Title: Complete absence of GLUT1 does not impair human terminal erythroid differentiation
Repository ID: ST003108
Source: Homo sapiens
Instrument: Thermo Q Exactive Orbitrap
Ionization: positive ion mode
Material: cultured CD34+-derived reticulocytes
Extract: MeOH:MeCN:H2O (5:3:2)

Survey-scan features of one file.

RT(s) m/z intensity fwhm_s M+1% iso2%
118 510.3550 3.2e5 6 28 -
118 313.2369 3.0e5 2 18 -
119 300.2893 1.0e6 2 19 -
119 282.2788 5.2e5 2 19 -
119 427.2662 3.0e5 2 22 -
119 228.2683 5.4e6 2 16 1
119 372.3103 7.9e5 2 22 -
119 211.1327 3.3e5 2 13 -
119 316.3206 3.1e5 2 21 -
119 304.2993 9.3e6 2 23 2
119 258.2788 1.8e6 2 17 1
119 136.0215 3.4e5 2 8 -
120 242.2838 6.8e6 2 17 1
120 228.1956 2.6e6 2 15 -
120 250.1774 9.0e5 2 14 -
120 398.3260 4.1e5 2 26 -
120 213.1095 2.9e5 2 10 -
121 378.2398 2.1e6 2 20 2
121 424.3413 1.9e6 2 27 -
121 616.1757 1.6e6 3 41 8
121 213.1458 9.1e5 2 13 -
121 327.3364 3.7e5 2 22 -
121 386.3258 3.2e5 2 21 -
121 191.1639 2.9e5 2 - -
121 223.0633 1.2e7 2 2 10
121 224.0625 1.6e6 2 8 7
121 758.5679 1.3e6 13 - -
121 782.5679 8.4e5 14 46 -
121 703.5736 6.0e5 13 48 22
121 248.0585 4.1e5 2 - -
121 330.3360 4.0e5 2 24 -
121 207.0320 3.1e5 2 - -
121 184.0732 3.0e5 14 - -
121 163.1115 3.0e5 2 13 -
121 281.2946 1.4e6 2 18 -
122 285.1327 2.8e6 2 16 -
122 267.1222 2.1e6 2 16 -
122 353.2292 8.0e5 2 17 -
122 323.1847 6.7e5 2 19 -
122 331.2472 3.3e5 2 18 -
122 295.2262 2.8e5 2 19 -
122 400.3414 6.5e6 2 - -
122 341.1953 4.0e6 2 20 2
122 419.2395 2.2e6 2 24 4
122 414.2842 1.5e6 2 23 4
122 397.2578 1.4e6 2 24 3
122 524.3702 6.4e5 3 30 6
123 332.3305 3.1e6 2 25 3
123 225.1482 8.4e5 2 14 -
123 256.2994 3.3e5 2 19 -
123 426.3569 2.1e6 2 28 4
123 311.1847 1.6e6 2 19 -
123 759.5714 6.5e5 13 - -
123 333.1666 6.0e5 2 18 -
123 701.5578 2.9e5 9 - -
124 401.3412 5.2e6 4 30 5
124 158.1538 2.0e6 2 9 -
124 326.3776 9.4e5 2 25 2
124 270.3151 5.3e5 3 18 -
124 414.3570 5.1e5 2 26 -
124 415.2108 1.4e6 2 26 -
124 437.1928 1.1e6 2 28 -
124 211.1690 6.7e5 2 14 -
124 432.2374 5.9e5 2 27 -
124 460.2685 3.1e5 2 29 -
124 355.0694 3.0e5 2 25 18
126 309.3259 4.3e5 2 20 -
127 428.3729 2.5e6 2 28 4
127 780.5499 1.1e6 2 45 -
127 804.5498 4.9e5 2 49 -
127 107.0495 3.5e5 2 9 -
128 297.0821 2.7e6 2 - -
128 223.0635 2.4e6 2 1 10
128 298.0814 5.4e5 2 - -
128 281.0508 5.4e5 2 - -
128 299.0788 3.6e5 2 11 -
128 224.0631 3.1e5 2 - -
128 322.0773 2.9e5 2 - -
129 195.1016 3.0e5 2 12 -
133 243.1354 5.1e5 3 14 -
133 459.3550 6.5e5 2 28 -
133 437.3732 3.4e5 2 29 -
134 395.3627 3.7e5 2 26 -
134 85.0403 5.9e5 6 3 -
134 81.0454 4.6e5 5 4 -
134 85.0767 3.7e5 3 4 -
134 409.2918 3.4e5 3 23 -
134 140.0818 3.3e5 8 7 -
134 448.3626 3.3e5 2 25 -
134 99.0558 2.9e5 6 5 -
135 371.1008 2.1e6 2 29 16
135 297.0820 1.8e6 2 - -
135 223.0634 1.6e6 2 3 10
135 389.1112 1.6e6 2 29 17
135 411.0931 1.4e6 2 29 17
135 149.0448 7.1e5 2 - -
135 190.0712 5.8e5 2 - -
135 298.0811 3.4e5 2 - -
135 167.0553 2.9e5 2 - -
137 301.1406 1.1e6 2 17 -
137 149.0233 6.3e5 2 8 -
137 279.1587 3.5e5 2 17 -
139 338.3411 6.9e6 4 24 3
145 463.1298 3.1e6 2 42 25
145 485.1118 2.5e6 2 39 25
145 223.0634 2.0e6 2 3 10
145 297.0820 1.9e6 2 - -
145 371.1007 1.5e6 2 28 17
145 445.1194 1.5e6 2 36 22
145 480.1565 1.2e6 2 39 24
145 508.1879 1.1e6 2 43 25
145 149.0448 7.1e5 2 4 7
145 190.0712 5.9e5 2 5 7
145 501.0857 3.9e5 2 41 34
145 281.0506 3.7e5 2 - -
145 298.0811 3.6e5 2 - -
145 167.0553 3.0e5 2 - -
145 524.3705 1.4e6 12 28 5
145 546.3523 4.0e5 12 31 7
147 679.4168 6.8e5 2 44 10
147 674.4615 4.6e5 3 44 11
151 429.3181 3.2e5 3 25 4
154 768.5524 3.6e5 25 49 15
156 85.0404 6.2e5 4 - -
156 81.0455 5.7e5 3 5 -
161 443.3335 3.2e5 4 25 -
161 355.2812 3.1e5 4 20 -
161 554.1750 1.5e6 2 49 31
161 371.1006 1.3e6 2 30 18
161 559.1304 7.1e5 2 46 31
161 582.2062 5.5e5 2 50 33
165 782.5679 1.2e6 21 49 -
165 740.5209 8.3e5 13 45 13
177 85.0403 9.2e5 2 3 -
177 81.0454 7.2e5 2 6 -
177 100.0636 4.0e5 2 - -
177 99.0558 3.7e5 2 4 -
177 85.0767 2.9e5 7 5 -
179 110.0204 3.0e5 44 - -
185 536.1649 1.7e6 6 50 32
187 628.1939 2.9e5 3 60 40
187 81.0454 5.1e5 4 - -
187 83.0611 3.9e5 6 5 -
187 85.0767 2.9e5 6 - -
188 804.5500 8.0e5 6 50 20
188 100.0636 3.6e5 5 - -
188 369.3512 7.3e5 5 32 5
197 81.0454 1.3e6 3 5 -
197 100.0636 6.9e5 10 5 -
197 99.0558 6.3e5 3 5 -
197 72.0690 4.4e5 10 - -
197 123.0793 2.9e5 3 - -
214 81.0454 1.1e6 11 - -
214 99.0558 5.1e5 11 - -
214 113.0713 2.9e5 34 - -
215 85.0403 1.5e6 10 3 -
215 100.0636 7.0e5 10 4 -
215 72.0690 4.3e5 10 4 -
215 391.2835 3.0e6 3 27 3
215 149.0232 1.6e6 2 8 -
216 413.2654 4.8e6 3 27 4
216 436.3414 1.5e6 3 28 5
216 803.5415 1.3e6 2 59 20
216 429.2395 4.2e5 3 27 5
219 85.0767 5.4e5 10 - -
222 367.3355 1.1e6 4 30 4
224 144.9820 2.7e6 3 4 46
224 247.1662 2.1e6 3 12 1
224 124.0871 1.6e6 35 6 1
224 102.1281 8.1e5 4 6 -
224 74.0972 5.5e5 34 6 -
224 158.9639 4.0e5 2 - -
224 939.5939 4.0e5 3 64 22
224 216.9225 3.1e5 3 - -
224 80.9486 2.9e5 32 - -
224 90.9772 7.8e5 3 - -
224 226.9512 7.7e5 2 4 -
224 173.2011 3.2e5 2 - -
224 165.1134 3.1e5 3 9 -
225 145.1698 1.1e6 2 8 -
225 100.1125 9.2e5 2 7 -
225 230.1398 8.3e5 3 13 -
225 140.0681 3.4e5 2 - -
225 758.5682 5.8e5 4 44 15
226 82.5378 7.4e5 4 - -
226 132.0407 4.1e5 2 - -
226 94.0457 4.4e6 4 - -
226 151.0352 6.1e5 4 15 20
226 95.0444 6.0e5 4 - -
226 94.5460 4.7e5 4 - -
226 293.8846 2.9e5 2 - -
226 74.5314 2.9e5 5 - -
226 94.5473 2.9e5 4 - -
226 111.0204 6.2e7 4 - -
226 112.0182 2.5e7 4 - -
226 184.9854 7.3e6 4 6 39
226 102.0343 4.2e6 4 - -
226 131.5335 3.8e6 3 - -
226 113.0170 3.6e6 4 - -
226 109.5220 1.7e6 6 - -
226 132.5313 1.6e6 3 - -
226 114.0168 9.7e5 4 - -
226 112.5183 9.2e5 4 - -
226 123.0405 7.6e5 4 14 16
226 125.9724 7.4e5 4 - -
226 226.0118 5.5e5 3 - -
226 132.0352 4.6e5 2 - -
226 188.9784 4.0e5 4 - -
226 122.5473 3.6e5 4 - -
226 181.9881 3.5e5 3 - -
226 102.5360 3.4e5 5 - -
226 330.9152 3.3e5 4 - -
226 185.9832 3.2e5 5 - -
226 169.9838 3.1e5 4 - -
226 291.8902 3.0e5 2 - -
227 139.9877 3.2e7 4 4 38
227 90.5075 2.6e7 5 - -
227 91.5052 1.0e7 5 - -
227 165.9909 6.3e6 3 5 39
227 111.5222 5.4e6 4 - -
227 207.0174 4.4e6 3 8 38
227 81.5213 3.7e6 5 - -
227 156.9906 3.2e6 7 4 37
227 98.9618 3.1e6 4 2 42
227 143.9589 2.6e6 5 4 37
227 126.9676 2.4e6 3 - -
227 111.5194 2.3e6 4 - -
227 181.0143 2.1e6 3 8 37
227 124.9646 2.0e6 3 4 43
227 112.5199 1.9e6 4 - -
227 69.9945 1.8e6 5 - -
227 73.5326 1.8e6 5 - -
227 91.0092 1.7e6 5 - -
227 143.9808 1.7e6 4 - -
227 92.5040 1.5e6 5 - -
227 140.9956 1.4e6 4 - -
227 125.9864 1.2e6 5 - -
227 223.9881 1.1e6 10 - -
227 128.9630 9.5e5 3 - -
227 91.0064 8.2e5 5 - -
227 138.9800 8.1e5 5 - -
227 182.9618 7.1e5 21 - -
227 70.9922 7.0e5 4 - -
227 167.0127 6.7e5 4 - -
227 83.9975 6.2e5 3 - -
227 703.5737 6.0e5 4 50 13
227 142.9911 5.7e5 3 - -
227 142.9836 5.7e5 3 - -
227 140.9855 5.1e5 4 - -
227 101.5092 4.9e5 4 - -
227 92.0055 4.8e5 4 - -
227 100.0144 4.8e5 7 - -
227 289.8888 4.6e5 5 - -
227 400.7636 4.6e5 3 64 -
227 145.9804 4.2e5 4 - -
227 215.9835 4.0e5 4 - -
227 70.0134 3.9e5 6 - -
227 113.5187 3.4e5 4 - -
227 239.1057 3.1e5 3 - -
227 115.9644 5.0e6 4 - -
227 100.5104 3.1e6 5 - -
227 174.9567 2.0e6 5 4 38
227 117.9598 1.9e6 21 - -
227 108.0232 8.5e5 7 - -
227 92.0069 6.7e5 4 - -
227 178.9905 4.8e5 23 - -
227 99.5127 7.8e6 6 - -
227 140.9511 2.3e6 20 12 -
227 149.9879 1.5e6 9 - -
227 133.9302 1.1e6 5 - -
227 297.1461 7.0e5 2 21 -
227 108.9618 6.1e5 11 - -
227 124.9565 5.4e5 19 16 -
227 161.9951 3.0e5 9 - -
227 100.0116 3.0e5 5 - -
227 298.1436 2.9e5 2 34 -
228 163.9904 4.7e6 10 - -
228 110.5221 3.4e6 2 - -
228 496.3391 1.7e6 2 27 -
228 78.9997 8.8e5 6 - -
228 110.0090 5.0e5 11 - -
228 380.2556 4.7e5 7 23 -
228 79.9974 3.7e5 6 - -
228 93.5038 3.4e5 6 - -
228 343.2853 3.1e5 5 - -
228 130.5217 9.0e5 8 - -
228 296.1460 7.7e5 3 32 -
228 178.9492 3.4e5 6 - -
228 399.7635 3.1e5 5 - -
228 83.0611 1.5e6 7 6 -
228 116.5244 3.1e5 6 - -
229 205.0170 2.0e6 7 7 -
229 200.9955 5.9e5 14 - -
230 122.9642 2.4e6 6 - -
230 115.9643 3.9e6 2 - -
230 284.9100 4.8e5 6 14 34
231 201.9755 7.6e5 3 - -
231 199.9751 6.5e5 8 - -
231 203.9710 3.0e5 3 - -
231 243.8836 2.9e5 6 - -
232 242.8834 3.2e5 6 - -
232 122.9642 1.4e6 4 - -
233 172.9562 6.8e6 14 - -
233 241.8835 2.9e6 8 - -
233 282.9099 2.7e6 6 - -
233 165.9828 9.6e5 18 - -
233 112.9671 8.0e5 8 - -
233 130.0079 3.6e5 15 - -
233 239.8885 3.3e5 6 - -
233 280.9150 3.2e5 6 - -
234 110.5221 7.0e6 6 - -
234 283.9098 4.1e5 6 - -
234 174.9532 2.2e6 14 - -
234 133.9268 1.5e6 17 - -
234 213.9826 6.4e5 12 - -
234 131.9298 4.8e6 17 - -
234 112.9671 7.0e5 2 - -
234 149.9403 5.9e5 24 - -
234 129.9344 3.3e5 16 - -
234 114.9716 3.0e5 4 - -
234 173.9598 3.0e5 12 - -
235 154.9900 5.9e7 10 2 -
235 138.9952 8.9e6 9 - -
235 152.9948 3.9e6 9 5 -
235 137.9874 2.4e6 8 - -
235 169.9772 1.2e6 9 - -
235 196.0166 7.8e5 8 - -
235 111.9847 6.7e5 11 - -
235 136.9999 6.1e5 8 - -
235 170.9609 5.1e5 12 - -
235 183.9853 3.6e5 10 - -
235 150.9957 3.2e5 17 - -
235 171.9927 3.0e5 23 - -
235 117.0281 3.0e5 3 - -
235 299.9123 2.8e5 6 - -
235 109.5243 6.4e5 10 - -
236 111.0236 4.8e5 9 - -
236 96.5152 4.5e5 15 - -
236 112.9562 4.2e5 15 - -
236 128.9508 2.7e6 13 - -
236 122.9642 1.1e6 2 - -
236 112.9670 7.3e5 1 - -
236 69.9945 6.3e5 4 - -
236 114.9716 3.9e5 3 - -
236 139.9984 3.7e5 8 - -
237 320.8830 4.3e5 9 - -
237 329.9178 4.1e5 7 - -
237 89.5072 1.3e8 11 - -
237 98.5124 3.0e7 14 0 -
237 68.9943 1.2e7 12 - -
237 287.8883 1.0e7 8 - -
237 246.8619 3.8e6 8 - -
237 90.0076 2.9e6 11 - -
237 139.9631 2.3e6 11 - -
237 277.8596 1.4e6 9 6 29
237 285.8930 1.4e6 7 - -
237 90.0059 1.4e6 11 - -
237 318.8861 1.3e6 9 - -
237 96.9614 1.0e6 12 - -
237 264.8724 8.4e5 8 - -
237 67.9967 8.2e5 10 - -
237 100.9325 6.3e5 10 - -
237 359.8180 4.2e5 8 - -
237 95.9740 3.5e5 11 - -
237 305.8989 3.4e5 8 - -
237 155.9742 3.1e5 16 - -
237 90.0090 8.4e6 11 - -
237 72.9379 3.1e6 12 3 -
237 97.5149 2.0e6 14 - -
237 244.8667 4.7e5 8 - -
237 114.9612 4.1e5 10 - -
237 103.9560 3.8e5 13 - -
238 82.9972 1.6e6 7 - -
238 326.9195 4.6e5 7 - -
238 99.0141 2.1e6 13 - -
238 91.0092 6.2e5 5 - -
238 89.0113 5.8e5 12 - -
238 318.7916 5.6e5 8 - -
238 141.9584 3.5e7 11 3 3
238 77.9995 8.8e6 13 - -
238 88.5097 8.1e6 11 - -
238 97.9693 5.0e6 10 - -
238 112.9671 1.0e6 2 - -
238 142.9589 7.8e5 11 - -
238 99.0127 6.6e5 13 - -
238 259.8937 5.4e5 10 - -
238 69.4945 3.5e5 11 - -
238 99.0109 3.3e5 12 - -
238 286.8910 3.2e5 9 - -
239 113.9638 1.1e8 12 2 4
239 182.9849 2.6e7 9 5 1
239 111.9687 6.6e6 12 - -
239 328.9148 3.6e6 7 - -
239 131.9742 3.2e6 13 3 4
239 159.9690 2.9e6 12 4 -
239 144.9820 2.6e6 12 6 46
239 114.9644 2.6e6 12 10 -
239 155.9934 2.4e6 10 8 -
239 149.9879 1.5e6 7 - -
239 81.5213 1.0e6 7 - -
